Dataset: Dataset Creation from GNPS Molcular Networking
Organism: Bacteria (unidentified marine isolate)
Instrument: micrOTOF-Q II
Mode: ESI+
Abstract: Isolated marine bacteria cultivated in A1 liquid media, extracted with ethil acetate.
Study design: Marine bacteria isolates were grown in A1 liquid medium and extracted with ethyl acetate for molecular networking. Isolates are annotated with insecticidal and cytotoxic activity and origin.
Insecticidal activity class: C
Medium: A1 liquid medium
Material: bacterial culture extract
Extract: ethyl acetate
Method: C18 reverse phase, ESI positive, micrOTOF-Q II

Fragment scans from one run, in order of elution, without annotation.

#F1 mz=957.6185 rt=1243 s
|Ion m/z|Abund|
|---|---|
|351.249|9|
|355.269|18|
|356.275|7|
|369.273|15|
|370.279|8|
|373.271|21|
|374.269|21|
|387.273|100|
|388.274|62|
|389.281|13|
|405.284|18|
|549.299|9|
|552.325|11|
|553.312|9|
|569.321|10|
|570.285|8|
|760.527|18|
|778.558|10|

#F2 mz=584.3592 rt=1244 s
|Ion m/z|Abund|
|---|---|
|95.078|9|
|97.023|14|
|105.060|7|
|127.034|7|
|321.221|7|
|355.266|7|
|356.248|7|
|369.261|40|
|370.252|6|
|387.276|100|
|388.274|37|
|413.234|7|
|447.233|17|
|448.253|8|
|551.301|8|
|564.338|7|
|566.360|9|
|582.350|11|

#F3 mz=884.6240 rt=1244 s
|Ion m/z|Abund|
|---|---|
|355.252|71|
|370.245|66|
|395.298|27|
|408.310|54|
|409.314|60|
|410.316|41|
|413.279|100|
|438.318|45|
|443.280|98|
|444.275|41|
|466.348|88|
|467.363|32|
|477.319|46|
|478.327|34|
|479.317|42|
|495.328|32|
|496.323|66|
|497.321|53|

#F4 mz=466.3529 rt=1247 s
|Ion m/z|Abund|
|---|---|
|91.050|8|
|92.056|6|
|105.065|8|
|107.081|8|
|119.085|16|
|283.204|8|
|297.226|8|
|355.258|8|
|393.280|19|
|395.293|60|
|396.298|9|
|397.314|17|
|411.288|55|
|412.294|10|
|413.301|100|
|414.308|35|
|415.315|17|
|464.317|12|

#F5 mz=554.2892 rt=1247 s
|Ion m/z|Abund|
|---|---|
|105.071|7|
|117.064|3|
|130.057|3|
|265.173|3|
|323.211|3|
|337.196|3|
|339.260|3|
|340.878|3|
|355.259|8|
|356.258|4|
|369.236|5|
|373.265|4|
|413.317|5|
|499.325|4|
|520.308|4|
|534.303|3|
|552.326|7|
|554.293|100|

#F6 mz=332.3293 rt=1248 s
|Ion m/z|Abund|
|---|---|
|91.051|11|
|92.054|1|
|332.331|100|

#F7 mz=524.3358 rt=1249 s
|Ion m/z|Abund|
|---|---|
|91.054|6|
|105.067|8|
|109.094|6|
|283.208|7|
|301.215|27|
|302.216|6|
|335.235|10|
|352.257|10|
|353.245|25|
|354.245|6|
|355.259|6|
|370.276|12|
|371.250|6|
|452.293|12|
|470.305|38|
|471.301|15|
|488.317|100|
|489.317|35|

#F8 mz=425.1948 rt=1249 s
|Ion m/z|Abund|
|---|---|
|109.114|10|
|125.030|10|
|243.092|10|
|270.254|8|
|280.100|8|
|292.092|12|
|334.150|20|
|352.223|8|
|353.241|17|
|355.265|20|
|365.248|10|
|366.180|9|
|371.257|100|
|372.266|33|
|373.269|9|
|406.251|8|
|407.286|7|
|423.307|16|

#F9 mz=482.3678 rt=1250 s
|Ion m/z|Abund|
|---|---|
|95.078|42|
|110.058|42|
|117.063|40|
|158.119|45|
|288.043|42|
|311.187|55|
|337.100|54|
|356.272|55|
|365.164|43|
|369.282|80|
|417.354|57|
|425.120|57|
|444.297|42|
|445.264|41|
|447.334|53|
|465.341|100|
|467.216|44|
|480.214|55|

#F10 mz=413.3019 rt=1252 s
|Ion m/z|Abund|
|---|---|
|105.070|39|
|107.092|15|
|111.091|19|
|117.068|18|
|119.085|19|
|135.113|30|
|286.078|17|
|287.206|17|
|337.260|15|
|354.348|17|
|355.264|61|
|358.271|62|
|376.289|17|
|395.276|29|
|396.302|24|
|397.309|100|
|397.419|17|
|411.269|43|

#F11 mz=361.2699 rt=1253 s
|Ion m/z|Abund|
|---|---|
|103.045|23|
|105.093|15|
|106.077|17|
|107.081|62|
|114.065|16|
|273.187|24|
|275.231|16|
|280.208|17|
|283.170|14|
|316.268|21|
|318.106|15|
|325.248|24|
|327.255|20|
|331.250|24|
|333.278|28|
|342.214|14|
|343.262|100|
|344.254|26|

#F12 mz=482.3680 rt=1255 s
|Ion m/z|Abund|
|---|---|
|97.065|38|
|99.078|60|
|105.069|56|
|115.077|62|
|123.089|39|
|281.129|43|
|301.209|41|
|313.267|72|
|339.263|76|
|357.295|53|
|369.259|45|
|410.341|44|
|427.360|38|
|444.279|65|
|445.321|42|
|465.338|100|
|471.036|38|
|480.306|69|

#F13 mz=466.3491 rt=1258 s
|Ion m/z|Abund|
|---|---|
|107.081|5|
|377.284|4|
|393.278|6|
|395.294|26|
|396.289|7|
|411.287|19|
|412.293|8|
|413.305|100|
|414.310|25|
|415.303|11|
|466.349|12|

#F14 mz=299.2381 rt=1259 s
|Ion m/z|Abund|
|---|---|
|91.048|16|
|97.065|17|
|105.066|21|
|115.059|34|
|116.050|11|
|117.073|90|
|118.066|16|
|128.058|11|
|132.096|12|
|142.059|15|
|143.079|20|
|144.082|100|
|145.076|23|
|281.218|33|
|282.110|11|
|283.180|21|
|286.985|12|
|299.240|53|

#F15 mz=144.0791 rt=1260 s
|Ion m/z|Abund|
|---|---|
|112.023|87|
|113.030|100|
|117.058|34|
|126.072|8|

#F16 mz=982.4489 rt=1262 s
|Ion m/z|Abund|
|---|---|
|281.099|45|
|327.152|19|
|345.150|63|
|363.151|20|
|431.188|44|
|441.312|20|
|449.216|20|
|453.165|100|
|519.337|21|
|539.202|27|
|557.229|33|
|566.327|21|
|603.259|36|
|622.286|20|
|643.240|33|
|689.315|29|
|690.288|26|
|797.298|21|

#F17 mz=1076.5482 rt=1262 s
|Ion m/z|Abund|
|---|---|
|97.024|6|
|127.112|13|
|271.153|9|
|341.192|13|
|359.203|100|
|360.209|20|
|361.210|6|
|377.212|12|
|436.333|7|
|521.262|8|
|660.304|5|
|1076.554|4|

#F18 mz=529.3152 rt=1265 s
|Ion m/z|Abund|
|---|---|
|91.051|3|
|111.076|2|
|117.088|2|
|155.081|2|
|300.098|2|
|305.089|2|
|355.268|3|
|357.264|2|
|358.290|3|
|395.206|2|
|414.315|2|
|457.299|5|
|473.316|2|
|475.310|4|
|477.309|2|
|509.268|2|
|527.312|12|
|529.311|100|

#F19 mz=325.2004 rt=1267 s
|Ion m/z|Abund|
|---|---|
|91.053|100|
|98.974|37|
|105.068|17|
|107.101|34|
|109.098|21|
|117.076|23|
|121.099|30|
|163.084|32|
|164.070|43|
|165.112|21|
|211.144|21|
|258.229|26|
|280.182|22|
|291.196|23|
|305.088|26|
|305.291|21|
|308.104|20|
|313.113|19|

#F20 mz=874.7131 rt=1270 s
|Ion m/z|Abund|
|---|---|
|349.298|29|
|365.311|52|
|367.305|77|
|368.296|79|
|369.282|54|
|385.307|25|
|386.299|29|
|436.410|23|
|438.375|48|
|439.231|26|
|439.364|52|
|440.335|100|
|441.316|55|
|443.303|29|
|485.291|23|
|487.285|41|
|858.690|56|
|859.666|40|

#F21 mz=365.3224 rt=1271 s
|Ion m/z|Abund|
|---|---|
|93.067|53|
|105.084|67|
|107.082|65|
|129.098|61|
|224.064|74|
|263.139|42|
|272.203|67|
|281.225|50|
|289.130|55|
|311.128|64|
|326.198|45|
|332.206|63|
|334.998|64|
|341.105|59|
|347.079|73|
|347.248|64|
|349.285|100|
|363.236|51|

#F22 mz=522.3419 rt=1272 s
|Ion m/z|Abund|
|---|---|
|105.068|4|
|107.082|7|
|119.083|5|
|288.085|5|
|319.240|5|
|337.249|40|
|338.256|5|
|355.264|100|
|356.265|20|
|357.273|4|
|373.276|9|
|374.278|5|
|469.294|59|
|470.299|18|
|471.310|5|
|487.305|73|
|488.310|23|
|505.315|5|

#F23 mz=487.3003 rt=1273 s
|Ion m/z|Abund|
|---|---|
|97.066|14|
|210.039|14|
|295.195|19|
|305.191|13|
|311.077|13|
|319.237|13|
|338.354|13|
|355.267|38|
|373.261|18|
|391.339|71|
|409.278|40|
|410.266|15|
|415.263|15|
|423.276|13|
|466.316|18|
|469.290|15|
|485.320|30|
|487.301|100|

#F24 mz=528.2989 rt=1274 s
|Ion m/z|Abund|
|---|---|
|93.066|4|
|95.078|3|
|105.067|5|
|143.086|3|
|301.106|3|
|327.071|3|
|353.246|9|
|358.267|3|
|363.142|3|
|371.254|3|
|411.086|3|
|472.306|3|
|473.332|5|
|474.295|3|
|491.214|3|
|491.308|5|
|510.272|5|
|528.305|100|

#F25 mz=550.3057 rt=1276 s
|Ion m/z|Abund|
|---|---|
|108.080|17|
|109.078|17|
|120.080|23|
|146.063|18|
|304.165|49|
|353.247|55|
|355.264|23|
|356.260|25|
|371.258|100|
|372.250|28|
|373.249|20|
|403.225|16|
|415.240|32|
|431.231|16|
|443.230|32|
|451.244|39|
|479.232|24|
|548.320|17|

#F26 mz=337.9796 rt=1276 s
|Ion m/z|Abund|
|---|---|
|91.051|100|
|92.059|54|
|96.038|11|
|104.010|11|
|109.008|59|
|118.039|27|
|123.019|11|
|130.069|11|
|136.069|12|
|148.073|19|
|255.078|11|
|260.012|11|
|273.133|11|
|297.117|12|
|301.203|11|
|305.233|12|
|319.237|12|
|321.301|16|

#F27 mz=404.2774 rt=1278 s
|Ion m/z|Abund|
|---|---|
|95.079|17|
|105.067|13|
|121.068|17|
|129.091|15|
|270.090|14|
|284.257|13|
|285.125|13|
|297.190|12|
|341.267|16|
|351.238|27|
|352.260|11|
|355.275|14|
|369.237|100|
|370.242|14|
|385.276|31|
|392.265|11|
|402.266|12|
|404.278|25|

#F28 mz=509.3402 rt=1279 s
|Ion m/z|Abund|
|---|---|
|95.084|98|
|105.065|75|
|109.101|60|
|111.123|47|
|263.242|50|
|329.248|49|
|335.232|81|
|336.235|49|
|341.251|47|
|343.256|86|
|353.255|100|
|355.272|57|
|357.283|89|
|371.255|86|
|373.261|56|
|429.305|46|
|473.308|76|
|491.328|55|

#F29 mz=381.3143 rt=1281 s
|Ion m/z|Abund|
|---|---|
|105.066|18|
|107.091|11|
|121.105|10|
|159.073|7|
|271.201|15|
|281.231|9|
|312.183|8|
|317.250|100|
|318.256|58|
|340.122|9|
|343.260|17|
|344.268|21|
|346.267|8|
|357.291|8|
|363.304|30|
|365.288|7|
|379.294|17|
|381.316|74|

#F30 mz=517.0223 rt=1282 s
|Ion m/z|Abund|
|---|---|
|91.051|100|
|92.058|27|
|105.068|18|
|109.009|22|
|118.048|19|
|259.016|18|
|288.090|28|
|327.283|58|
|328.300|16|
|335.033|34|
|355.268|44|
|453.081|70|
|454.085|41|
|497.340|18|
|499.339|20|
|501.319|19|
|515.275|61|
|517.021|22|

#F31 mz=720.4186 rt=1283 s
|Ion m/z|Abund|
|---|---|
|105.068|5|
|117.066|5|
|263.239|4|
|287.244|10|
|305.245|5|
|371.255|6|
|395.258|7|
|407.273|6|
|413.275|4|
|431.277|41|
|432.281|11|
|449.288|100|
|450.288|26|
|491.343|7|
|509.342|14|

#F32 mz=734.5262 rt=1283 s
|Ion m/z|Abund|
|---|---|
|109.086|6|
|309.204|7|
|315.220|6|
|316.161|7|
|317.225|11|
|355.258|10|
|407.281|6|
|441.261|15|
|654.731|6|
|662.332|5|
|715.401|6|
|717.494|26|
|718.512|24|
|719.492|9|
|731.394|6|
|732.372|6|
|732.557|11|
|734.517|100|

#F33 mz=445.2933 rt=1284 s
|Ion m/z|Abund|
|---|---|
|95.081|21|
|105.081|47|
|118.993|21|
|129.067|30|
|130.054|31|
|266.114|20|
|297.069|19|
|317.251|21|
|337.262|25|
|353.108|19|
|355.255|40|
|368.754|19|
|399.117|28|
|409.278|38|
|410.283|31|
|427.293|63|
|443.263|100|
|445.290|34|

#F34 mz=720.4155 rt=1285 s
|Ion m/z|Abund|
|---|---|
|91.054|6|
|95.084|4|
|105.066|8|
|109.026|4|
|109.101|7|
|131.083|4|
|287.233|13|
|305.248|6|
|389.266|5|
|395.256|7|
|401.274|7|
|413.261|5|
|431.279|38|
|432.278|12|
|449.289|100|
|450.293|35|
|509.344|16|
|523.314|5|

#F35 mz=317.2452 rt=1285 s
|Ion m/z|Abund|
|---|---|
|91.049|39|
|93.062|24|
|95.078|43|
|97.064|45|
|98.064|40|
|105.068|63|
|106.068|27|
|107.083|55|
|109.068|79|
|119.081|52|
|123.079|35|
|132.082|47|
|159.073|25|
|271.219|24|
|284.064|38|
|299.194|46|
|302.097|27|
|315.230|100|

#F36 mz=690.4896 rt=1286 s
|Ion m/z|Abund|
|---|---|
|107.082|5|
|109.103|5|
|110.097|5|
|270.033|13|
|317.259|4|
|353.231|6|
|355.286|4|
|389.246|4|
|411.301|8|
|441.291|11|
|442.291|8|
|510.299|4|
|557.292|4|
|630.408|5|
|673.477|33|
|674.478|12|
|675.268|5|
|690.499|100|

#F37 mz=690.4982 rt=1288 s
|Ion m/z|Abund|
|---|---|
|109.088|5|
|133.078|6|
|270.029|8|
|299.263|4|
|353.220|5|
|355.276|6|
|441.284|9|
|473.297|5|
|537.299|4|
|551.498|6|
|585.436|4|
|600.416|4|
|654.329|4|
|673.471|15|
|674.484|9|
|682.753|4|
|687.351|7|
|690.500|100|

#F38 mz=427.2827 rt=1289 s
|Ion m/z|Abund|
|---|---|
|91.047|6|
|95.080|5|
|106.067|6|
|109.118|6|
|131.105|5|
|132.043|5|
|269.184|9|
|313.217|7|
|355.386|4|
|363.269|6|
|372.272|8|
|381.282|7|
|382.280|5|
|391.263|16|
|409.275|100|
|410.279|22|
|411.288|4|
|427.280|16|

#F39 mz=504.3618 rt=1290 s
|Ion m/z|Abund|
|---|---|
|91.049|36|
|107.083|26|
|115.045|28|
|129.059|27|
|133.099|27|
|270.083|27|
|284.150|29|
|337.242|30|
|338.260|35|
|355.259|38|
|429.159|29|
|441.355|29|
|453.353|27|
|468.358|55|
|469.353|42|
|471.319|34|
|486.349|47|
|502.298|100|

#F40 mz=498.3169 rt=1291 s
|Ion m/z|Abund|
|---|---|
|105.065|4|
|107.081|6|
|108.044|18|
|126.051|10|
|327.288|36|
|328.292|8|
|335.234|11|
|353.246|49|
|354.251|16|
|371.257|100|
|372.264|33|
|385.241|4|
|443.311|17|
|444.319|5|
|479.342|8|
|480.336|5|
|498.320|36|

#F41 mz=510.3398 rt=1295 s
|Ion m/z|Abund|
|---|---|
|105.064|4|
|107.075|5|
|339.265|13|
|357.279|100|
|358.280|25|
|359.288|5|

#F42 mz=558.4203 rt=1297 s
|Ion m/z|Abund|
|---|---|
|110.092|16|
|120.082|11|
|133.081|24|
|327.191|14|
|354.252|13|
|357.287|13|
|365.280|23|
|369.259|17|
|371.246|21|
|415.260|21|
|467.249|11|
|520.348|16|
|521.350|31|
|540.372|10|
|541.393|100|
|542.406|17|
|556.351|19|
|558.423|81|

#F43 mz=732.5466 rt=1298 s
|Ion m/z|Abund|
|---|---|
|133.093|7|
|291.215|17|
|307.253|12|
|343.294|21|
|349.250|7|
|355.011|5|
|371.248|8|
|415.293|6|
|425.310|7|
|462.270|6|
|465.339|7|
|501.312|7|
|521.246|5|
|593.538|7|
|715.521|23|
|716.513|27|
|730.347|10|
|732.545|100|

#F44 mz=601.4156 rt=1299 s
|Ion m/z|Abund|
|---|---|
|109.091|7|
|131.092|5|
|339.266|7|
|340.280|7|
|355.265|13|
|371.253|10|
|372.250|5|
|373.278|7|
|415.257|5|
|502.327|4|
|547.379|7|
|565.399|100|
|566.402|39|
|581.383|5|
|582.395|8|
|583.415|7|
|585.435|8|
|599.370|4|

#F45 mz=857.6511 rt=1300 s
|Ion m/z|Abund|
|---|---|
|272.167|8|
|283.202|7|
|335.245|20|
|336.248|7|
|337.257|7|
|353.251|16|
|353.378|7|
|354.250|24|
|355.255|7|
|371.254|100|
|372.259|33|
|443.306|9|
|444.321|18|
|461.336|10|
|462.314|11|
|479.333|63|
|480.343|94|
|481.334|32|

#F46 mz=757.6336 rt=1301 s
|Ion m/z|Abund|
|---|---|
|105.066|4|
|307.262|5|
|317.214|4|
|325.283|9|
|343.300|100|
|344.300|29|
|345.306|5|
|361.309|11|
|362.307|5|
|479.336|6|
|480.340|4|
|755.465|4|

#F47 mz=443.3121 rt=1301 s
|Ion m/z|Abund|
|---|---|
|106.069|52|
|109.066|52|
|123.073|89|
|150.103|58|
|269.177|47|
|289.312|47|
|299.235|47|
|300.100|50|
|301.214|64|
|311.165|58|
|350.136|54|
|385.169|70|
|399.094|55|
|401.309|100|
|402.318|52|
|427.274|68|
|441.072|59|
|441.290|64|

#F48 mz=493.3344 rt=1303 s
|Ion m/z|Abund|
|---|---|
|97.022|10|
|105.065|8|
|107.082|15|
|109.029|12|
|109.090|7|
|130.038|10|
|313.278|7|
|353.248|52|
|358.281|10|
|371.262|100|
|383.277|60|
|384.284|17|
|389.280|7|
|401.292|19|
|402.295|10|
|443.306|16|
|479.332|7|
|491.357|8|

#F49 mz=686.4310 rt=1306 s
|Ion m/z|Abund|
|---|---|
|97.023|25|
|271.268|5|
|397.295|51|
|398.289|17|
|399.278|9|
|415.306|100|
|416.302|40|
|417.309|5|

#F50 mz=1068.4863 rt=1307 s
|Ion m/z|Abund|
|---|---|
|155.071|15|
|327.140|5|
|345.154|8|
|383.285|5|
|401.296|7|
|417.332|11|
|431.195|7|
|453.173|5|
|493.345|7|
|517.240|5|
|539.219|6|
|591.328|25|
|592.331|11|
|625.245|5|
|677.379|5|
|691.374|7|
|1051.461|5|
|1068.484|100|

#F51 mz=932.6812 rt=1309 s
|Ion m/z|Abund|
|---|---|
|353.246|13|
|354.248|12|
|371.258|12|
|372.261|20|
|383.296|50|
|384.296|63|
|385.301|23|
|401.304|19|
|402.306|34|
|454.352|71|
|455.357|100|
|456.359|45|
|459.309|40|
|479.337|18|
|480.342|19|
|481.339|15|
|916.648|11|
|917.661|19|

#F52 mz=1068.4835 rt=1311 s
|Ion m/z|Abund|
|---|---|
|155.070|10|
|371.264|7|
|431.187|5|
|534.319|6|
|535.337|6|
|539.202|5|
|571.331|5|
|586.364|7|
|587.375|10|
|588.380|17|
|589.374|12|
|590.312|18|
|591.327|100|
|592.331|41|
|593.342|13|
|603.267|8|
|689.292|6|
|1068.486|84|

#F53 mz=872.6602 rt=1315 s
|Ion m/z|Abund|
|---|---|
|335.238|13|
|336.253|8|
|353.249|19|
|354.255|24|
|355.252|17|
|371.259|43|
|372.262|34|
|373.259|18|
|399.286|13|
|443.314|10|
|444.320|20|
|479.336|61|
|480.338|100|
|481.344|37|
|496.365|24|
|497.372|24|
|498.366|13|
|501.317|21|

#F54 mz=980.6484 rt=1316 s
|Ion m/z|Abund|
|---|---|
|427.300|14|
|501.318|83|
|502.323|100|
|503.324|38|
|504.327|13|
|519.322|6|
|520.331|14|
|521.343|6|
|543.345|9|
|980.650|32|

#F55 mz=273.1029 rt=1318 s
|Ion m/z|Abund|
|---|---|
|92.042|2|
|93.066|2|
|105.027|5|
|113.039|4|
|115.987|2|
|140.049|36|
|141.054|7|
|167.059|8|
|186.998|2|
|239.080|2|
|271.104|4|
|273.099|100|

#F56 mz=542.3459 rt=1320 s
|Ion m/z|Abund|
|---|---|
|105.068|9|
|107.084|19|
|109.104|11|
|131.087|10|
|292.055|13|
|335.237|9|
|353.251|68|
|354.254|14|
|371.261|81|
|372.266|19|
|460.100|10|
|490.311|14|
|501.314|100|
|502.329|34|
|505.310|13|
|507.318|19|
|508.331|10|
|539.365|14|

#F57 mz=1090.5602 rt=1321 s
|Ion m/z|Abund|
|---|---|
|127.038|6|
|127.114|11|
|271.153|14|
|355.216|11|
|359.203|38|
|360.207|10|
|373.221|100|
|374.220|21|
|377.220|21|
|378.226|6|
|521.261|10|
|522.259|8|
|535.290|5|
|731.422|9|
|1090.564|7|

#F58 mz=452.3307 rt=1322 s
|Ion m/z|Abund|
|---|---|
|339.272|12|
|357.278|5|
|381.285|8|
|399.289|100|
|400.290|27|
|401.297|6|
|452.332|16|

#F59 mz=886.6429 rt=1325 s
|Ion m/z|Abund|
|---|---|
|269.219|8|
|289.121|8|
|339.263|17|
|340.264|13|
|381.308|8|
|382.288|11|
|399.289|42|
|400.298|76|
|401.293|23|
|411.243|8|
|413.351|8|
|419.289|12|
|452.347|94|
|453.342|99|
|454.345|73|
|455.402|11|
|457.292|100|
|458.289|17|

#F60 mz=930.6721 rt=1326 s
|Ion m/z|Abund|
|---|---|
|321.266|25|
|327.302|27|
|369.217|15|
|383.315|16|
|399.287|73|
|400.279|38|
|401.299|23|
|412.050|18|
|443.265|27|
|452.337|47|
|453.341|100|
|454.353|30|
|455.340|23|
|457.316|37|
|498.301|20|
|499.362|16|
|501.280|21|
|696.799|21|

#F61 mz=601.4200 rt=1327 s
|Ion m/z|Abund|
|---|---|
|565.399|100|
|566.404|37|
|567.402|15|

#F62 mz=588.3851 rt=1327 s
|Ion m/z|Abund|
|---|---|
|93.064|4|
|117.075|6|
|355.261|100|
|356.264|22|
|357.269|8|
|362.323|4|
|373.278|28|
|374.278|6|
|410.300|5|
|533.305|7|
|573.306|4|
|586.391|10|

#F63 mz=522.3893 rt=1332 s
|Ion m/z|Abund|
|---|---|
|107.090|5|
|109.098|5|
|270.071|14|
|271.072|5|
|288.087|25|
|289.087|5|
|330.136|7|
|331.120|4|
|344.074|7|
|355.268|6|
|371.234|5|
|404.133|6|
|441.383|4|
|471.323|4|
|504.308|4|
|520.188|11|
|520.337|7|
|522.384|100|

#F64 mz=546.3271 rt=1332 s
|Ion m/z|Abund|
|---|---|
|97.061|5|
|130.067|43|
|261.158|5|
|318.230|5|
|321.027|5|
|345.128|6|
|346.124|5|
|357.272|26|
|358.279|5|
|371.233|6|
|411.286|8|
|475.300|7|
|493.336|8|
|496.343|5|
|512.348|5|
|530.314|7|
|544.325|7|
|546.325|100|

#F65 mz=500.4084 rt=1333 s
|Ion m/z|Abund|
|---|---|
|95.080|21|
|98.987|9|
|108.046|35|
|118.087|16|
|154.085|22|
|262.171|31|
|305.157|11|
|313.251|12|
|327.291|100|
|328.286|45|
|355.328|22|
|356.313|40|
|397.265|14|
|413.158|10|
|463.313|10|
|482.400|81|
|483.387|70|
|500.415|59|

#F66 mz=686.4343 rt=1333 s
|Ion m/z|Abund|
|---|---|
|99.039|8|
|291.229|12|
|307.259|11|
|316.121|9|
|339.122|8|
|349.994|7|
|351.226|8|
|353.242|10|
|397.297|48|
|415.310|100|
|416.310|16|
|463.284|9|
|489.347|11|
|541.344|21|
|559.336|27|
|669.207|7|
|669.363|7|
|684.302|9|

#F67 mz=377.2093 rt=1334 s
|Ion m/z|Abund|
|---|---|
|95.047|22|
|97.063|22|
|105.037|46|
|107.096|30|
|109.097|20|
|119.093|36|
|277.103|30|
|284.146|21|
|319.189|34|
|325.245|44|
|327.258|41|
|331.113|24|
|357.277|43|
|358.308|22|
|360.200|21|
|375.228|28|
|375.328|33|
|377.209|100|

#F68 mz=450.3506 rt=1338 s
|Ion m/z|Abund|
|---|---|
|95.078|5|
|119.084|4|
|123.107|5|
|337.251|5|
|355.269|6|
|379.304|5|
|381.289|5|
|397.309|100|
|398.307|34|
|399.291|40|
|400.301|7|
|413.299|10|
|415.327|4|

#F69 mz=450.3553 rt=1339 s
|Ion m/z|Abund|
|---|---|
|109.097|4|
|337.249|5|
|379.301|14|
|397.309|100|
|398.310|28|
|399.293|23|
|413.316|4|
|450.355|12|

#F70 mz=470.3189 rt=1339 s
|Ion m/z|Abund|
|---|---|
|105.071|14|
|108.047|12|
|109.057|12|
|129.064|18|
|269.188|41|
|270.187|24|
|299.193|15|
|348.258|10|
|355.257|11|
|375.158|13|
|393.282|100|
|394.275|23|
|397.303|16|
|415.303|11|
|429.296|18|
|433.322|14|
|452.303|58|
|453.308|21|

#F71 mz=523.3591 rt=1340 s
|Ion m/z|Abund|
|---|---|
|95.081|30|
|105.067|30|
|119.084|26|
|273.250|35|
|289.254|43|
|291.261|75|
|340.287|30|
|345.282|33|
|353.246|24|
|355.264|24|
|357.267|53|
|371.280|27|
|381.290|31|
|399.285|100|
|417.301|44|
|521.182|28|
|521.278|28|
|523.366|87|

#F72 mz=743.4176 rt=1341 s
|Ion m/z|Abund|
|---|---|
|109.094|3|
|119.086|3|
|291.246|2|
|292.271|3|
|367.250|2|
|401.305|3|
|417.132|3|
|417.295|4|
|435.279|2|
|494.295|2|
|525.359|4|
|552.506|4|
|581.372|5|
|582.366|4|
|712.460|2|
|740.480|3|
|741.338|3|
|743.422|100|

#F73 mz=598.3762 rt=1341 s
|Ion m/z|Abund|
|---|---|
|95.081|7|
|105.071|6|
|109.022|5|
|337.246|5|
|355.260|6|
|381.314|5|
|383.285|34|
|384.284|9|
|399.308|5|
|401.290|100|
|402.290|33|
|563.380|84|
|564.392|38|
|565.392|9|
|581.391|98|
|582.401|30|
|583.404|5|
|596.396|8|

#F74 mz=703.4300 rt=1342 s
|Ion m/z|Abund|
|---|---|
|131.072|25|
|291.260|47|
|305.178|21|
|328.190|27|
|372.288|32|
|373.217|27|
|395.267|21|
|399.283|41|
|417.306|56|
|445.199|28|
|453.982|20|
|455.305|38|
|456.309|37|
|565.511|100|
|566.519|25|
|621.358|25|
|687.467|27|
|701.356|31|
